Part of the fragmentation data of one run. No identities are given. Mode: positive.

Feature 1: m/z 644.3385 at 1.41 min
644.3354,"999"
457.2049,"416"
175.1171,"257"
300.1152,"193"
344.1521,"150"
171.0769,"133"
245.1142,"124"
330.1078,"124"
357.1754,"109"
244.1621,"105"
414.1888,"99"
115.0849,"96"
116.0689,"94"
158.0990,"94"
201.1228,"92"
130.0478,"91"
130.1001,"91"
458.2033,"91"
84.0442,"89"
512.1337,"83"
173.0629,"81"
589.2956,"76"
355.1678,"73"
535.3065,"73"
398.2006,"72"
467.1028,"70"
474.2305,"70"
192.1456,"69"

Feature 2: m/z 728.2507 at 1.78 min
262.1011,"999"
147.0740,"995"
245.0780,"357"
129.1009,"305"
679.7593,"273"
444.2358,"271"
630.2714,"260"
331.1634,"237"
670.2499,"190"
416.2486,"173"
597.2131,"166"
728.2490,"166"
102.0539,"154"
468.1316,"154"
434.1695,"147"
414.2401,"145"
513.7524,"135"
471.2333,"130"
636.2524,"130"
217.0852,"128"
270.1833,"128"
391.1230,"126"
220.0913,"124"
630.3094,"120"
423.1447,"117"
445.2368,"115"
606.2264,"115"
582.1631,"113"

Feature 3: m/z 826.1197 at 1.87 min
622.0284,"999"
188.0688,"265"
623.0265,"154"
205.0980,"112"
189.0742,"54"
146.0603,"36"
539.9960,"34"
624.0219,"34"

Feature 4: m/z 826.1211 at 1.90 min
622.0297,"999"
188.0703,"390"
205.0969,"121"
623.0257,"90"
146.0574,"31"
540.0007,"30"
189.0699,"24"
132.0808,"21"

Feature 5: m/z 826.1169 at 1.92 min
622.0295,"999"
188.0694,"353"
623.0328,"141"
205.0974,"140"
189.0743,"26"
146.0573,"23"
624.0264,"21"

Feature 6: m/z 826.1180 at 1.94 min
622.0277,"999"
188.0699,"494"
205.0957,"112"
189.0739,"77"
623.0292,"75"
540.0062,"43"
146.0592,"39"
206.1011,"28"

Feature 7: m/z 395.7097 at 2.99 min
136.0758,"999"
233.1261,"888"
229.1562,"697"
302.1497,"591"
245.1294,"572"
155.0788,"522"
120.0782,"444"
261.1197,"441"
318.1379,"389"
217.1330,"383"
86.0942,"247"
383.2318,"241"
121.0875,"225"
390.1803,"208"
384.2432,"194"
372.9405,"191"
127.0906,"178"
144.0795,"158"
110.0700,"153"
348.3837,"153"
230.1588,"144"
319.1547,"144"
339.1319,"144"
349.1767,"142"
114.0913,"139"
170.0410,"139"
392.6893,"139"
147.0247,"136"

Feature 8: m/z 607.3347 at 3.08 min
230.1134,"999"
213.1590,"219"
337.2245,"201"
213.0861,"135"
183.1497,"119"
365.2157,"113"
136.0749,"113"
231.1152,"112"
594.3242,"107"
185.1642,"84"
217.1319,"69"
252.1308,"56"
245.1242,"52"
133.0602,"47"
155.0811,"46"
376.2236,"38"
399.2013,"37"
338.2259,"34"
86.0964,"33"
408.1877,"33"
366.2188,"32"
581.3420,"30"
513.2802,"29"
268.1646,"27"
358.2119,"27"
214.1637,"26"
120.0780,"26"
409.1937,"25"

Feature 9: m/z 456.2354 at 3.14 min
136.0748,"999"
235.1418,"307"
120.0798,"205"
383.2301,"91"
292.1306,"66"
229.1514,"64"
405.2169,"63"
245.1312,"57"
137.0802,"55"
439.1969,"55"
130.0649,"49"
325.6714,"48"
86.0952,"47"
374.8835,"46"
152.0526,"45"
157.0706,"45"
217.1331,"45"
407.1888,"43"
440.1923,"42"
187.0286,"42"
359.2029,"42"
87.1039,"39"
318.1465,"39"
207.0678,"36"
407.1055,"36"
285.1028,"35"
307.0907,"35"
219.1453,"34"

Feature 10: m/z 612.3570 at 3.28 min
344.1796,"999"
199.1430,"920"
245.1114,"615"
199.1053,"494"
583.3234,"477"
171.1479,"373"
227.1021,"319"
120.0798,"304"
296.1928,"304"
84.0433,"272"
395.2625,"223"
229.1175,"220"
342.1855,"219"
298.2132,"171"
246.1146,"164"
566.3038,"146"
136.0779,"142"
441.2468,"137"
584.3297,"132"
455.2651,"131"
86.0966,"127"
427.2732,"127"
345.1803,"121"
118.0809,"120"
200.1402,"116"
197.1237,"115"
228.1763,"115"
610.3611,"115"

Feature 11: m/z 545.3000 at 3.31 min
173.1252,"999"
383.2316,"855"
201.1232,"841"
229.1557,"821"
300.1916,"565"
155.0840,"392"
245.1278,"333"
384.2295,"278"
136.0739,"234"
120.0832,"191"
286.1773,"177"
287.1848,"166"
127.0861,"162"
235.1415,"162"
230.1525,"158"
233.1291,"149"
435.2554,"149"
130.0543,"147"
116.0687,"145"
261.1257,"136"
86.0962,"131"
411.6536,"129"
202.1224,"125"
399.2080,"125"
174.1330,"123"
192.1097,"123"
319.1379,"123"
468.2510,"120"

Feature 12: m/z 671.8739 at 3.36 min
197.1300,"999"
296.1988,"804"
169.1322,"466"
341.1796,"440"
297.2075,"367"
395.2636,"284"
198.1278,"274"
342.1813,"245"
155.0804,"232"
244.1234,"176"
552.1970,"168"
344.1883,"155"
170.1342,"153"
399.1631,"143"
136.0730,"141"
544.5294,"139"
377.1879,"137"
200.1413,"135"
167.0856,"129"
355.0392,"129"
389.2473,"129"
367.2597,"118"
380.2149,"118"
575.4719,"118"
382.2072,"110"
394.2601,"110"
623.6678,"110"
354.1803,"108"

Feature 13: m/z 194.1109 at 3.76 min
135.0437,"999"
107.0475,"219"
136.0449,"139"
133.0634,"97"
105.0170,"95"
98.9732,"80"
141.0162,"80"
135.0768,"71"
120.9804,"69"
78.9987,"62"
124.0888,"57"
149.0795,"55"
170.9641,"55"
99.0039,"52"
134.0897,"52"
118.9608,"47"
136.0068,"43"

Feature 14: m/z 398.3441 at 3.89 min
398.3404,"999"
188.9134,"140"
326.8681,"113"
293.0657,"104"
335.8649,"101"
292.9405,"97"
136.0766,"94"
84.9577,"89"
393.9667,"89"
235.0556,"84"
310.8252,"82"
204.0509,"72"
111.9671,"68"
354.8944,"68"
240.9480,"60"
135.0034,"58"

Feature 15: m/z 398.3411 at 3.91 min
398.3417,"999"
298.0072,"92"
307.1708,"92"
307.0331,"85"
338.0894,"83"
237.1728,"80"
214.9164,"76"
86.1013,"75"
166.0041,"75"
339.9756,"73"
194.9368,"69"
226.0276,"67"
336.1058,"67"
257.1094,"64"
188.9253,"60"
361.8287,"57"
224.9992,"50"
302.8608,"50"
384.1303,"50"
119.0817,"46"
349.9784,"46"
99.9812,"43"

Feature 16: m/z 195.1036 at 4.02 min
135.0429,"999"
107.0487,"382"
136.0453,"194"
84.9603,"87"
121.9658,"48"
77.0359,"39"
91.0538,"37"
93.9751,"37"
114.9160,"37"
114.9518,"37"
134.9228,"37"
108.0076,"30"
152.0859,"30"
126.9595,"29"

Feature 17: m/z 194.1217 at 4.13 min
135.0444,"999"
107.0493,"572"
91.0560,"98"
105.0680,"98"
135.1759,"88"
151.9333,"86"
110.0615,"76"
100.0191,"66"
128.9964,"66"
163.0436,"66"
134.8254,"50"

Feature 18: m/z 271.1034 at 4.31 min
256.2666,"999"
106.0833,"733"
88.0757,"308"
102.0923,"241"
230.2406,"233"
150.8940,"187"
130.0874,"175"
169.1000,"171"
222.0513,"162"
170.9992,"158"
149.0674,"154"
212.0438,"142"
226.8862,"142"
191.0253,"137"
223.8683,"137"
201.0064,"125"
231.1156,"125"

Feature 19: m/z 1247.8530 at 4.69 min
431.2763,"999"
839.5646,"646"
840.5686,"320"
432.2801,"284"
841.5705,"87"
449.2870,"63"
433.2825,"44"
373.2738,"37"
855.5275,"30"
632.4113,"23"
632.9152,"20"

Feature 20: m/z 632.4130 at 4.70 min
355.2628,"999"
356.2660,"289"
465.2530,"275"
373.2725,"203"
447.2407,"171"
431.2762,"143"
466.2542,"72"
374.2762,"64"
483.2643,"63"
448.2438,"52"
337.2576,"49"
357.2664,"40"
484.2711,"34"
432.2849,"32"
419.2628,"27"
429.2340,"27"
428.2661,"25"
410.2610,"22"
273.1823,"21"
247.1680,"21"
261.1872,"21"
319.2417,"21"

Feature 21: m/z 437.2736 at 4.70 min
355.2600,"999"
409.1792,"364"
356.2679,"259"
427.1948,"259"
434.2849,"205"
410.1887,"150"
428.1997,"97"
435.2808,"82"
407.1702,"74"
425.1861,"72"
337.2445,"68"
225.1635,"63"
242.1343,"62"
320.2450,"62"
129.0922,"57"
224.1230,"57"
321.2437,"57"
428.1559,"56"
363.1822,"55"
375.1850,"55"
411.1887,"52"
405.1550,"48"
199.1434,"47"
145.0996,"46"
219.1710,"46"
325.0838,"45"
403.1420,"45"
262.1874,"44"

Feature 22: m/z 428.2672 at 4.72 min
355.2623,"999"
356.2657,"294"
245.1527,"55"
411.2204,"52"
213.1646,"44"
373.2739,"40"
337.2520,"38"
199.1475,"35"
145.1015,"34"
357.2684,"30"
159.1172,"28"
227.1768,"28"
412.2261,"28"
107.0846,"23"
393.2105,"22"
147.1156,"22"
259.1653,"21"

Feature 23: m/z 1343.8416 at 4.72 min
839.5645,"999"
840.5688,"478"
431.2763,"350"
841.5690,"132"
432.2809,"86"
842.5756,"26"

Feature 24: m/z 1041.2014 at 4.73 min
632.4120,"999"
373.2729,"732"
855.5327,"624"
632.9126,"597"
856.5301,"368"
633.4144,"348"
817.5801,"294"
355.2639,"275"
623.4071,"224"
374.2776,"214"
837.0576,"135"
623.9048,"123"
818.5884,"115"
633.9250,"95"
837.5485,"92"
857.5346,"89"
624.4141,"88"
356.2668,"83"
836.5517,"81"
858.5391,"51"
799.5805,"51"
634.4188,"50"
819.5912,"48"
437.2711,"44"
391.2813,"38"
800.5691,"37"
838.0497,"32"
614.9077,"26"

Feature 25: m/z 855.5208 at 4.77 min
855.5333,"999"
465.2531,"826"
447.2414,"310"
483.2623,"248"
466.2562,"175"
652.3862,"151"
453.2617,"109"
448.2451,"101"
471.2759,"94"
355.2626,"90"
431.2780,"70"
356.2746,"67"
651.8842,"62"
651.1999,"61"
276.1248,"59"
699.1419,"58"
456.2369,"57"
598.3686,"56"
651.4011,"54"
563.2991,"53"
603.3278,"52"
773.1390,"52"
373.2756,"51"
98.0207,"50"
120.0798,"48"
517.2489,"46"
606.8568,"46"
447.0399,"45"

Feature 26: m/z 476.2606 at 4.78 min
355.2633,"999"
465.2499,"552"
447.2450,"444"
432.2803,"380"
356.2676,"263"
448.2489,"197"
466.2595,"176"
433.2864,"117"
429.2301,"97"
431.2807,"92"
467.2575,"73"
253.1904,"61"
357.2758,"60"
447.7270,"60"
447.7562,"59"
465.9828,"59"
449.2767,"58"
355.2057,"53"
283.1255,"51"
213.1606,"50"
438.2349,"50"
409.1465,"49"
393.1370,"47"
247.1621,"46"
327.1537,"41"
430.2285,"41"
374.1040,"40"
413.2729,"40"

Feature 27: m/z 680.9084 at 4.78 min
355.2637,"999"
373.2703,"433"
356.2691,"424"
374.2761,"308"
465.2499,"214"
410.2593,"147"
466.2556,"140"
606.3584,"110"
419.2574,"104"
614.4048,"90"
246.1543,"72"
437.7792,"68"
419.7515,"64"
505.2092,"64"
217.1091,"60"
597.3970,"59"
375.2966,"57"
591.1669,"57"
419.7773,"56"
623.4003,"56"
185.1284,"55"
242.1950,"55"
351.1068,"55"
392.2416,"55"
428.7769,"55"
606.3981,"55"
623.3160,"55"
632.4086,"53"

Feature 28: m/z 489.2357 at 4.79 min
465.2501,"999"
431.2765,"773"
447.2425,"662"
453.2566,"461"
429.2332,"276"
80.9481,"254"
433.2397,"236"
483.2676,"184"
411.2193,"161"
454.2535,"142"
213.1653,"126"
393.2081,"116"
466.2539,"108"
430.2471,"86"
489.2331,"84"
269.1049,"75"
448.2450,"71"
438.7338,"65"
439.7314,"61"
468.2549,"61"
366.1783,"58"
287.1541,"55"
456.2499,"55"
147.1115,"53"
175.0426,"53"
300.8738,"53"
356.1788,"51"
377.1794,"50"

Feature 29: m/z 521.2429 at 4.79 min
453.2571,"999"
429.2253,"280"
465.2523,"275"
466.2487,"232"
447.2355,"181"
319.2395,"133"
461.4522,"115"
201.1561,"112"
112.0635,"107"
179.1022,"102"
465.7073,"102"
422.1830,"99"
215.1391,"97"
275.0026,"94"
278.1018,"94"
355.2661,"94"
421.2320,"89"
438.1919,"87"
442.2258,"87"
296.2521,"79"
455.2590,"79"
425.2292,"76"
470.2625,"71"
269.0205,"69"
472.2729,"69"
501.2115,"66"
431.2708,"61"
346.9073,"59"

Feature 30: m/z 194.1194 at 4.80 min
135.0446,"999"
136.0460,"109"
79.0527,"72"
107.0493,"72"
128.0683,"62"
104.0072,"61"
139.0060,"50"
123.1162,"42"

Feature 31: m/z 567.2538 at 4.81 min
453.2580,"999"
431.2723,"526"
355.2701,"302"
521.2556,"294"
454.2797,"234"
465.2675,"202"
454.2516,"174"
155.0857,"158"
269.1129,"152"
320.8806,"137"
495.2370,"131"
137.0981,"129"
237.1134,"126"
187.0340,"118"
363.2229,"108"
448.2456,"105"
356.2546,"97"
429.2304,"97"
456.2466,"97"
381.1371,"95"
458.1337,"95"
488.2333,"89"
522.2498,"89"
457.0016,"87"
483.2599,"87"
523.2438,"82"
565.3883,"79"
110.0690,"76"

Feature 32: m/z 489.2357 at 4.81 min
447.2415,"999"
465.2523,"924"
453.2554,"486"
483.2616,"432"
429.2308,"265"
456.2529,"239"
82.9443,"220"
454.2710,"193"
80.9489,"180"
411.2278,"180"
433.2365,"160"
431.2763,"148"
432.2963,"145"
484.2777,"120"
213.1688,"113"
447.7368,"105"
145.0979,"100"
455.2602,"100"
146.1155,"92"
165.1104,"92"
181.0330,"86"
349.0960,"86"
341.0622,"85"
435.2400,"83"
417.2339,"81"
378.0730,"79"
136.1237,"77"
235.9242,"75"

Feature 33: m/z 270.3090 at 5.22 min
186.2207,"999"
184.2074,"381"
188.9134,"301"
100.1126,"233"
119.0886,"196"
227.9410,"156"
106.0578,"120"
135.0085,"105"

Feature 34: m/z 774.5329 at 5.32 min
437.1959,"999"
226.9467,"136"
438.1974,"102"
434.8696,"83"
506.8625,"75"
538.9800,"68"
86.0942,"55"
664.9626,"51"
290.8724,"48"
334.9280,"47"
426.8536,"44"
658.1060,"43"
185.0597,"41"
297.0111,"39"
304.9087,"38"
710.1586,"38"
558.1713,"37"
572.7495,"37"
110.0664,"36"
436.7834,"36"
516.7842,"36"
646.9022,"35"
388.8864,"34"
436.8708,"34"
318.1480,"33"
746.6561,"33"
440.1968,"32"
520.7769,"32"

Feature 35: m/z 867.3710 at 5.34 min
453.1682,"999"
454.1696,"143"
455.1641,"139"
86.0975,"27"
82.9432,"25"
90.9796,"22"
226.9465,"22"
785.5781,"20"

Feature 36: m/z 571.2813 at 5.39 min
437.1913,"999"
438.1941,"416"
340.0189,"171"
230.9056,"112"
298.8936,"112"
132.9847,"108"
317.2064,"105"
367.8758,"105"
197.0807,"101"
366.8387,"101"
456.1983,"98"
569.3315,"98"
236.9171,"96"
274.8739,"91"
180.9257,"89"
307.0874,"87"
304.6864,"77"
434.2394,"77"
296.8143,"75"
378.2184,"75"
98.9750,"72"
419.8553,"72"
438.1392,"72"
506.8625,"72"
438.8589,"70"
168.9417,"68"
366.8789,"61"
251.1478,"56"

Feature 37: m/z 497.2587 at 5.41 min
437.1922,"999"
83.0600,"266"
124.9933,"224"
158.9667,"205"
98.9740,"189"
293.0066,"115"
102.9739,"87"
436.9705,"81"
161.0056,"79"
168.9289,"79"
163.1450,"77"
215.0414,"77"
278.9182,"77"
288.0219,"75"
418.9819,"73"
251.0594,"72"
439.2069,"72"
453.2631,"72"
193.0544,"64"
278.9532,"64"
392.7736,"64"
328.9772,"62"
372.8909,"62"
382.8156,"60"
158.9068,"58"
398.8173,"58"
404.8846,"58"
417.2302,"58"

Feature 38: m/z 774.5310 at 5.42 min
437.1932,"999"
438.1942,"318"
226.9527,"112"
439.1953,"90"
158.9619,"85"
199.1104,"60"
594.7726,"52"
501.1979,"47"
504.8474,"45"
362.9347,"42"
156.9462,"41"
507.3409,"41"
521.4031,"40"
498.8414,"39"
334.8988,"37"
458.5133,"37"
454.7872,"36"
128.9497,"35"
322.9244,"35"
137.0566,"34"
252.8884,"34"
430.8766,"34"
488.8157,"34"
763.9348,"34"
296.8871,"33"
357.1865,"33"
524.7922,"32"
157.0856,"31"

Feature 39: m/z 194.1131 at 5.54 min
135.0435,"999"
107.0488,"703"
125.0709,"84"
77.0389,"65"
121.0894,"58"
137.0504,"58"
109.0627,"53"

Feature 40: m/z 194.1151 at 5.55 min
135.0442,"999"
107.0492,"636"
136.0468,"86"
117.0336,"64"
150.1009,"64"
124.0939,"63"
152.1189,"63"
83.0857,"59"
80.0556,"56"
94.0618,"54"
192.1011,"43"

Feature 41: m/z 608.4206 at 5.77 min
357.2779,"999"
449.2587,"268"
358.2821,"232"
431.2469,"111"
467.2680,"109"
450.2596,"75"
339.2644,"63"
412.2690,"53"
247.1676,"45"
359.2867,"42"
413.2351,"37"
403.2678,"36"
261.1829,"34"
403.7648,"31"
221.1553,"31"
468.2768,"30"
608.4268,"29"
207.1401,"27"
340.2735,"25"
394.2616,"24"
275.2009,"22"
421.2790,"22"
276.1981,"22"
599.9212,"21"
432.2549,"21"
175.1516,"21"
243.2074,"20"

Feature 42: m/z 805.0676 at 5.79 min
415.2820,"999"
416.2849,"222"
433.2931,"175"
434.2957,"36"
357.2776,"32"
608.4205,"29"
608.9224,"26"
417.2887,"26"

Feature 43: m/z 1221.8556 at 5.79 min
829.5583,"999"
437.2642,"592"
830.5610,"510"
824.5388,"163"
831.5638,"159"
825.5437,"157"
438.2694,"127"
823.5399,"59"
826.5543,"45"
832.5630,"37"
827.5372,"29"
439.2656,"28"

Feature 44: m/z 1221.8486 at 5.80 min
829.5570,"999"
437.2641,"679"
830.5606,"484"
825.5432,"194"
438.2685,"174"
831.5601,"169"
824.5420,"138"
826.5431,"54"
823.5397,"45"
832.5672,"34"
827.5370,"34"
439.2711,"30"

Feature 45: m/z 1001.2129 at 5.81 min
608.4206,"999"
608.9190,"837"
609.4208,"433"
357.2804,"118"
609.9218,"115"
823.5460,"87"
599.4174,"66"
599.9155,"61"
358.2778,"40"
610.4220,"37"
824.5461,"28"
591.4221,"24"
610.9191,"23"
375.2927,"21"

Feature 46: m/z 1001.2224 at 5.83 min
608.4194,"999"
608.9236,"678"
609.4226,"293"
357.2789,"188"
609.9240,"91"
823.5388,"75"
599.9176,"61"
599.4135,"44"
804.5524,"40"
610.9180,"40"
824.5493,"31"
610.4166,"26"
358.2837,"22"
805.5370,"21"
611.4199,"21"

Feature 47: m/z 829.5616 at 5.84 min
437.2638,"999"
438.2673,"322"
437.1943,"244"
415.2820,"99"
438.1955,"96"
439.2614,"79"
829.5609,"32"
758.5158,"29"
357.2789,"26"
757.5186,"26"
455.2668,"25"
456.2841,"25"
441.2443,"22"
416.2809,"22"
437.1349,"21"
825.5557,"21"

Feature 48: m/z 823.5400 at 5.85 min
823.5363,"999"
437.2612,"576"
449.2542,"572"
467.2695,"314"
431.2510,"202"
628.4111,"197"
627.3818,"172"
432.2528,"134"
415.2777,"104"
609.3779,"71"
439.3017,"66"
413.2321,"57"
468.2608,"55"
627.9477,"54"
681.3406,"54"
490.2939,"49"
592.3826,"46"
431.2108,"45"
455.2731,"42"
416.2870,"41"
421.1596,"41"
109.1000,"40"
433.2474,"40"
627.8888,"38"
748.9861,"38"
609.8691,"37"
610.8986,"37"
618.4109,"37"

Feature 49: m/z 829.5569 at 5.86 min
437.2624,"999"
438.2669,"260"
437.1935,"194"
829.5539,"79"
415.2829,"76"
438.1952,"49"
758.5176,"44"
439.2766,"44"
455.2842,"37"
357.2787,"30"
451.2686,"22"
619.8751,"22"
757.5132,"21"

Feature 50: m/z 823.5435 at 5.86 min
823.5444,"999"
437.2643,"292"
627.3920,"240"
449.2559,"136"
431.2634,"107"
437.1999,"87"
467.2646,"81"
627.9110,"81"
434.2953,"72"
450.2618,"69"
415.2803,"56"
432.2572,"49"
609.8829,"48"
628.3954,"47"
630.3998,"47"
357.2835,"45"
705.9491,"43"
714.3237,"43"
468.2805,"41"
591.3674,"39"
628.9147,"39"
416.2802,"38"
432.2293,"38"
438.2840,"38"
221.0077,"36"
451.8829,"36"
498.2257,"36"
783.4397,"36"

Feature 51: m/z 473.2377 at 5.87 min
431.2431,"999"
415.2833,"978"
413.2404,"382"
449.2549,"328"
80.9471,"300"
437.2640,"270"
433.2900,"207"
395.2267,"154"
82.9422,"144"
467.2747,"135"
215.1727,"112"
416.2843,"105"
473.2375,"98"
471.2023,"93"
422.7430,"91"
409.1958,"88"
405.1585,"82"
201.1710,"79"
396.2339,"79"
237.1472,"77"
95.0491,"75"
105.0717,"75"
453.1333,"70"
357.1660,"68"
450.2565,"54"

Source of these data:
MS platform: maXis
Time: 72 h anaerobic incubation
Extract: methanol
Strain: Propionibacterium acnes SK182
Method: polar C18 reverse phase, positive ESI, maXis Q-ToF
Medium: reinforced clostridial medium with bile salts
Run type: medium control
Study: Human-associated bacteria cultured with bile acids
